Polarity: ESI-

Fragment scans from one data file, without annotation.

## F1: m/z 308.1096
mass = np.array([43.0284, 59.0110, 61.9845, 87.0169, 88.0355, 89.0216, 100.0387, 105.0162, 119.0303, 130.0838, 159.0293, 176.9733, 186.1221, 230.0236])
int = np.array([23, 54, 29, 1000, 23, 17, 12, 23, 12, 39, 12, 12, 12, 12])

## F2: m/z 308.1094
mass = np.array([43.0284, 59.0110, 61.9845, 87.0169, 88.0355, 89.0216, 100.0387, 105.0162, 119.0303, 130.0838, 159.0293, 176.9733, 186.1221, 230.0236])
int = np.array([23, 54, 29, 1000, 23, 17, 12, 23, 12, 39, 12, 12, 12, 12])

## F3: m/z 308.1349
mass = np.array([46.9929, 59.0110, 61.9855, 89.0215, 105.0147, 119.0302, 128.0674, 134.0272, 154.9438])
int = np.array([228, 196, 76, 76, 76, 38, 1000, 158, 76])

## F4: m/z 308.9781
mass = np.array([44.9949, 59.0120, 78.9557, 80.9604, 96.9656, 114.9964, 133.0059, 153.9901, 158.8858, 161.0988, 170.9959, 171.0088, 171.0601, 179.1035, 218.8591, 223.0886, 236.8722])
int = np.array([31, 234, 1000, 31, 175, 62, 31, 615, 31, 31, 31, 31, 31, 31, 237, 31, 311])

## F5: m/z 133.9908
mass = np.array([57.9690, 57.9743, 63.9593, 73.0251, 79.9536, 80.9629, 81.1056, 100.9358, 116.9149])
int = np.array([31, 20, 10, 10, 509, 1000, 10, 10, 10])

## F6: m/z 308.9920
mass = np.array([59.0109, 71.0118, 76.9674, 89.0201, 94.9781, 115.0008, 130.9716, 133.0122, 135.0229, 161.0932, 162.1009, 174.9685, 179.1052, 192.9806, 290.9815])
int = np.array([113, 26, 36, 10, 156, 205, 15, 547, 10, 21, 10, 1000, 10, 34, 66])

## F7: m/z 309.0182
mass = np.array([59.0100, 61.9857, 65.0096, 71.0097, 85.0223, 92.0210, 96.9562, 97.0391, 98.0381, 99.0116, 115.0659, 122.0294, 135.0283, 151.0346, 161.0992, 162.0979, 165.0713, 167.1054, 179.0645, 179.1002, 180.0760, 193.0827, 195.0959, 213.1787, 249.1392, 264.9801, 266.1210])
int = np.array([402, 103, 11, 11, 11, 97, 32, 21, 11, 21, 11, 11, 1000, 11, 32, 11, 11, 11, 11, 21, 21, 11, 11, 21, 11, 11, 11])

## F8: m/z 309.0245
mass = np.array([44.9941, 59.0111, 61.9846, 87.0027, 92.0251, 96.9548, 99.0018, 129.0126, 135.0268, 161.0975, 171.1359, 179.1059, 180.0705, 223.1144, 238.0317])
int = np.array([13, 256, 74, 13, 161, 25, 25, 25, 1000, 38, 13, 38, 13, 13, 13])

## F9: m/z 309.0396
mass = np.array([59.0098, 80.9655, 101.0557, 109.0613, 155.0783, 309.0402])
int = np.array([1000, 181, 181, 181, 181, 181])

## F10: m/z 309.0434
mass = np.array([59.0110, 61.9855, 72.9401, 135.0297, 162.8541, 179.1074])
int = np.array([1000, 207, 70, 344, 70, 137])

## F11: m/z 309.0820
mass = np.array([43.0154, 59.0142, 61.9888, 85.0259, 89.0201, 96.9545, 120.9712, 129.0121, 147.0229, 148.9704, 161.0364, 161.0880, 164.0737, 179.0997])
int = np.array([13, 131, 13, 40, 1000, 13, 13, 40, 13, 27, 27, 13, 27, 13])

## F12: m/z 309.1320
mass = np.array([41.9966, 58.0280, 59.0100, 61.9845, 67.0273, 73.0289, 94.9783, 96.9575, 110.0352, 112.0473, 128.0438, 131.0683, 153.0360, 154.0461, 154.0913, 161.0439, 161.0955, 165.0369, 167.0799, 179.1038, 180.0759, 181.1110, 196.1103, 213.1826, 223.1162, 224.1169, 239.1171, 266.1231])
int = np.array([1000, 36, 432, 74, 44, 26, 36, 88, 170, 26, 36, 69, 165, 99, 36, 53, 76, 36, 62, 68, 36, 85, 111, 60, 406, 36, 36, 499])

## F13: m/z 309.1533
mass = np.array([44.9968, 59.0109, 61.9855, 79.9537, 96.9587, 126.8999, 127.0722, 135.9654, 151.1101, 161.0970, 171.0969, 171.1354, 179.1073, 180.0775, 183.0057, 199.1652, 201.1720, 209.0239, 209.1517, 210.0291, 213.1454, 213.1864, 213.2028, 223.0363, 237.0602, 305.2025, 305.2172, 309.1516])
int = np.array([9, 135, 14, 19, 83, 12, 9, 9, 9, 18, 12, 18, 37, 12, 9, 29, 9, 12, 9, 12, 14, 40, 9, 9, 14, 12, 14, 1000])

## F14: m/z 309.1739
mass = np.array([59.0098, 61.9844, 73.0299, 79.9537, 95.9487, 96.9559, 122.0337, 122.9701, 126.9015, 161.0899, 171.1317, 171.1446, 179.1129, 213.1516, 223.0321, 224.0389, 309.1762])
int = np.array([101, 13, 13, 33, 13, 666, 13, 20, 33, 13, 13, 13, 20, 13, 26, 13, 1000])

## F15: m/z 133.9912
mass = np.array([41.9937, 41.9992, 74.0285, 79.9549, 80.9617, 84.9263, 100.9204, 101.9293, 107.0299])
int = np.array([53, 27, 27, 654, 1000, 27, 27, 27, 27])

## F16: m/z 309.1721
mass = np.array([59.0099, 61.9877, 73.0263, 85.0233, 87.0404, 96.9559, 129.0138, 143.1010, 161.0043, 171.0601, 171.1023, 171.1408, 178.9758, 183.9957, 199.1650, 206.9982, 213.1822, 248.0634, 249.1850, 309.1735])
int = np.array([941, 158, 208, 53, 53, 1000, 53, 53, 53, 53, 105, 208, 53, 53, 53, 53, 491, 53, 53, 649])

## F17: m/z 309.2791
mass = np.array([59.0099, 61.9844, 73.0240, 79.9538, 96.9574, 122.9686, 129.0155, 143.1045, 171.0932, 171.1373, 213.1762, 229.1731, 248.0790, 309.2823])
int = np.array([377, 227, 76, 76, 1000, 150, 150, 150, 76, 150, 150, 76, 76, 572])

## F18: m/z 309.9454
mass = np.array([59.0098, 78.9557, 96.9573, 153.9848, 154.9858, 156.9306, 159.8919, 219.8565, 222.0504, 237.8665])
int = np.array([330, 1000, 165, 495, 165, 165, 165, 651, 495, 927])

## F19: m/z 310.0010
mass = np.array([59.0077, 92.9247, 160.0054])
int = np.array([252, 1000, 497])

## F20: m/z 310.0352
mass = np.array([59.0067, 60.9899, 88.0367, 88.9871, 88.9897, 89.0202, 160.0392, 178.0705, 222.0588, 266.0586])
int = np.array([30, 30, 30, 59, 30, 59, 59, 30, 1000, 30])

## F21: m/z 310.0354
mass = np.array([59.0131, 60.9898, 88.9817, 89.0201, 100.0372, 101.0204, 119.0301, 160.0373, 222.0502, 238.0437, 266.0491])
int = np.array([186, 62, 93, 62, 62, 31, 62, 31, 1000, 31, 62])

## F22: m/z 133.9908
mass = np.array([57.9690, 57.9743, 63.9593, 73.0251, 79.9536, 80.9629, 81.1056, 100.9358, 116.9149])
int = np.array([31, 20, 10, 10, 509, 1000, 10, 10, 10])

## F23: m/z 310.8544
mass = np.array([59.0120, 61.9866, 78.9532, 89.0374, 99.0029, 136.9603, 149.0065, 153.9884, 154.0110, 154.9422, 160.8923, 183.0095, 188.9444, 196.8967, 214.9148, 220.8583, 223.0509, 226.0595, 232.9222, 238.8717, 251.1980, 274.0056, 274.0265, 274.8771, 274.9120, 292.8950])
int = np.array([495, 24, 48, 11, 24, 328, 11, 24, 11, 24, 24, 48, 24, 24, 59, 153, 35, 11, 328, 134, 11, 11, 11, 1000, 11, 48])

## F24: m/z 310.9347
mass = np.array([59.0112, 59.9851, 61.9868, 82.9664, 82.9741, 99.0005, 149.0962, 183.0140, 186.9544, 188.9374, 204.9715, 214.9136, 223.0518, 228.9299, 232.9210, 251.2012, 274.8829, 292.8841])
int = np.array([1000, 16, 38, 16, 22, 22, 16, 38, 16, 440, 54, 54, 22, 38, 299, 16, 168, 16])

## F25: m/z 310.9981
mass = np.array([43.0163, 59.0098, 61.9876, 71.0082, 72.9879, 96.9696, 114.9977, 116.0020, 133.0122, 134.0108, 135.0164, 149.0953, 174.9704, 175.9665, 176.9673, 183.0073, 184.0165, 194.9796, 214.9041, 223.0506, 232.9175, 250.9641, 274.8767, 292.9785])
int = np.array([45, 691, 45, 45, 90, 45, 333, 45, 1000, 45, 90, 45, 179, 45, 224, 45, 45, 45, 45, 45, 90, 45, 224, 45])

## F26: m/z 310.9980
mass = np.array([43.0163, 59.0098, 61.9876, 71.0082, 72.9879, 96.9696, 114.9977, 116.0020, 133.0122, 134.0108, 135.0164, 149.0953, 174.9704, 175.9665, 176.9673, 183.0073, 184.0165, 194.9796, 214.9041, 223.0506, 232.9175, 250.9641, 274.8767, 292.9785])
int = np.array([45, 691, 45, 45, 90, 45, 333, 45, 1000, 45, 90, 45, 179, 45, 224, 45, 45, 45, 45, 45, 90, 45, 224, 45])

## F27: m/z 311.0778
mass = np.array([41.9965, 59.0109, 61.9844, 73.0371, 79.9550, 125.0339, 153.0374, 160.0356, 183.0094, 184.0167, 197.0265, 225.0543, 237.0363, 247.2090, 248.0811, 274.8793, 275.8781, 292.8947])
int = np.array([220, 386, 66, 48, 51, 755, 33, 145, 1000, 242, 49, 41, 33, 41, 59, 776, 33, 55])

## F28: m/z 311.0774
mass = np.array([41.9965, 59.0099, 61.9844, 119.0440, 125.0324, 126.0259, 160.0375, 170.0049, 183.0076, 183.9959, 184.0225, 195.0113, 197.0227, 198.0303, 212.0449, 232.9244, 237.0408, 240.0745, 240.0876, 247.2048, 248.0769, 249.2162, 252.0615, 254.0904, 274.8795, 275.8713, 275.8830, 292.8878])
int = np.array([139, 456, 53, 26, 306, 26, 53, 40, 1000, 26, 116, 26, 65, 40, 40, 26, 26, 40, 26, 40, 40, 26, 26, 26, 943, 26, 40, 53])

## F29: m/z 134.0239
mass = np.array([41.9965, 60.0144, 74.0274, 78.0348, 79.9564, 80.9632, 91.0143, 107.0345, 116.9183, 134.0259])
int = np.array([1000, 35, 35, 138, 68, 172, 35, 68, 35, 520])

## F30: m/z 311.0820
mass = np.array([41.9955, 59.0109, 61.9866, 79.9537, 85.0259, 94.9808, 98.9512, 124.0490, 126.0257, 149.0389, 158.0433, 160.0356, 169.0366, 170.0029, 183.0093, 184.0128, 197.0226, 198.0341, 212.0488, 224.0829, 232.9113, 237.0427, 238.8715, 240.0721, 240.0852, 252.0702, 274.8793, 292.8923])
int = np.array([142, 420, 28, 18, 18, 18, 18, 18, 47, 18, 18, 168, 18, 28, 417, 72, 38, 28, 28, 18, 18, 112, 18, 38, 18, 28, 1000, 67])

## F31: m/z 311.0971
mass = np.array([59.0100, 89.0402, 183.0079, 184.0190, 232.9226, 274.8799, 275.8787, 292.8834])
int = np.array([20, 12, 130, 15, 12, 1000, 35, 44])

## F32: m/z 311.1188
mass = np.array([42.9962, 59.0110, 60.0111, 61.9867, 72.9905, 74.0237, 79.9550, 80.9631, 98.9528, 100.0752, 119.0502, 119.9704, 122.9780, 144.0628, 147.0282, 147.0385, 147.1916, 164.0667, 166.0458, 167.0435, 170.0049, 179.0717, 183.0114, 184.0207, 214.9046, 232.9223, 274.8819, 275.8830])
int = np.array([11, 643, 11, 199, 11, 329, 11, 11, 11, 33, 11, 22, 11, 1000, 11, 11, 11, 11, 22, 11, 11, 22, 65, 22, 22, 76, 502, 33])

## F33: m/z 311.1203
mass = np.array([41.9956, 59.0099, 61.9855, 72.9880, 100.9318, 102.0271, 103.0543, 119.0471, 125.0324, 126.9979, 147.0401, 154.0249, 160.0392, 162.8899, 165.0529, 169.9994, 183.0095, 184.0206, 191.0485, 197.0286, 198.0343, 226.0700, 237.0386, 239.0799, 240.0788, 274.8795, 275.8782, 292.8925])
int = np.array([170, 143, 71, 37, 47, 29, 63, 50, 22, 22, 251, 22, 37, 22, 242, 54, 712, 96, 37, 55, 37, 29, 29, 29, 37, 1000, 47, 41])

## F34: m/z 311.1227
mass = np.array([42.9962, 59.0110, 60.0111, 61.9867, 72.9905, 74.0237, 79.9550, 80.9631, 98.9528, 100.0752, 119.0502, 119.9704, 122.9780, 144.0628, 147.0282, 147.0385, 147.1916, 164.0667, 166.0458, 167.0435, 170.0049, 179.0717, 183.0114, 184.0207, 214.9046, 232.9223, 274.8819, 275.8830])
int = np.array([11, 643, 11, 199, 11, 329, 11, 11, 11, 33, 11, 22, 11, 1000, 11, 11, 11, 11, 22, 11, 11, 22, 65, 22, 22, 76, 502, 33])

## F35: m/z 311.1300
mass = np.array([59.0111, 183.0078, 184.0151, 197.0269, 198.0364, 232.9246, 274.8844, 275.8809, 292.8880])
int = np.array([148, 155, 13, 13, 13, 17, 1000, 46, 53])

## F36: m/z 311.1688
mass = np.array([183.0097, 184.0170, 197.0269, 274.8844, 311.1682])
int = np.array([109, 15, 8, 10, 1000])

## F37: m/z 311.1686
mass = np.array([59.0110, 183.0038, 214.9127, 232.9222, 256.8732, 274.8817, 275.8852, 292.8972, 293.8970, 311.1652])
int = np.array([29, 15, 15, 37, 19, 1000, 82, 55, 15, 137])

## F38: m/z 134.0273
mass = np.array([46.9930])
int = np.array([1000])

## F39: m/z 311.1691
mass = np.array([183.0097, 184.0170, 197.0269, 274.8844, 311.1682])
int = np.array([109, 15, 8, 10, 1000])

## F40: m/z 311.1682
mass = np.array([59.0122, 61.9879, 119.0473, 169.9997, 183.0098, 184.0171, 197.0270, 213.1807, 215.1867, 226.0641, 232.9205, 239.0716, 274.0478, 274.8799, 275.8788, 292.8882, 311.1683])
int = np.array([14, 14, 9, 9, 158, 30, 9, 14, 9, 9, 19, 9, 9, 563, 40, 30, 1000])

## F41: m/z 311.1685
mass = np.array([41.9937, 45.9942, 59.0088, 61.9844, 79.9524, 96.9545, 98.9555, 119.0486, 125.0324, 125.0386, 169.9975, 183.0132, 184.0149, 184.0358, 197.0227, 198.0322, 212.0428, 213.1803, 214.9147, 237.0407, 247.2025, 274.0125, 274.8794, 275.8806, 292.8997, 297.1506, 311.1678])
int = np.array([5, 5, 32, 13, 5, 5, 5, 8, 5, 5, 8, 185, 41, 5, 10, 8, 5, 8, 5, 5, 5, 5, 345, 14, 15, 5, 1000])

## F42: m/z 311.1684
mass = np.array([183.0097, 184.0170, 197.0269, 274.8844, 311.1682])
int = np.array([109, 15, 8, 10, 1000])

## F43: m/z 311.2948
mass = np.array([59.0098, 61.9855, 79.9536, 119.0454, 154.9472, 170.0010, 183.0111, 184.0165, 197.0303, 198.0300, 214.9165, 232.9262, 239.0709, 247.2110, 256.8617, 274.0237, 274.8837, 275.8779, 291.1970, 292.8897, 311.2911])
int = np.array([192, 29, 22, 22, 22, 84, 790, 144, 60, 36, 22, 36, 22, 29, 29, 22, 1000, 585, 55, 22, 36])

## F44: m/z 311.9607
mass = np.array([59.0132, 78.9558, 79.9601, 96.9643, 136.9702, 154.9719, 155.9743, 235.9124, 239.8616, 275.8760])
int = np.array([18, 1000, 28, 80, 18, 337, 264, 28, 18, 18])

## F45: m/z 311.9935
mass = np.array([59.0132, 61.9845, 188.0433, 192.0528, 204.0381, 233.9237, 240.0076, 240.9976, 268.0103, 275.8742])
int = np.array([333, 667, 1000, 1000, 333, 667, 333, 333, 1000, 667])

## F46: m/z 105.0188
mass = np.array([41.0006, 42.9972, 43.0165, 44.9950, 56.9938, 58.0034, 59.0111, 72.9906, 75.0036, 105.0150])
int = np.array([209, 63, 219, 1000, 384, 20, 487, 98, 28, 14])

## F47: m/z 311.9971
mass = np.array([59.0099, 60.0100, 61.9867, 92.9221, 94.9208, 113.0280, 148.0439, 184.0169, 240.0811, 241.0691, 257.9201, 269.0099])
int = np.array([405, 202, 798, 607, 1000, 202, 202, 405, 202, 202, 202, 202])

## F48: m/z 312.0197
mass = np.array([41.9965, 45.9914, 61.9844, 79.9575, 85.0221, 125.0308, 126.0227, 138.0560, 156.0356, 161.0454, 167.0598, 180.0662, 182.0371, 183.0133, 184.0149, 185.0154, 198.0244, 227.0330, 240.0701, 255.2322, 275.8783, 276.8742, 297.1482])
int = np.array([171, 57, 113, 113, 57, 57, 57, 485, 57, 57, 57, 57, 113, 228, 323, 113, 57, 57, 57, 1000, 411, 57, 113])

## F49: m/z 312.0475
mass = np.array([59.0132, 61.9867, 162.0103, 196.0062, 250.0323, 275.8764])
int = np.array([507, 1000, 507, 507, 507, 1000])

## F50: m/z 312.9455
mass = np.array([59.0098, 59.9632, 61.9833, 74.9900, 78.9545, 85.0233, 91.0182, 94.9754, 96.9614, 133.0496, 138.9790, 162.8863, 188.9367, 198.9494, 216.9082, 222.8540, 223.0174, 223.0299, 223.0635, 234.9070, 234.9199, 240.8686, 253.2054, 253.2188, 258.9123, 258.9258, 269.9955, 276.8719])
int = np.array([45, 14, 14, 123, 1000, 14, 603, 14, 31, 31, 407, 31, 62, 45, 31, 209, 31, 45, 31, 31, 31, 243, 31, 31, 75, 31, 82, 380])

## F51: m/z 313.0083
mass = np.array([78.9558, 91.0156, 132.0273, 136.9604, 240.8622])
int = np.array([73, 25, 98, 1000, 17])
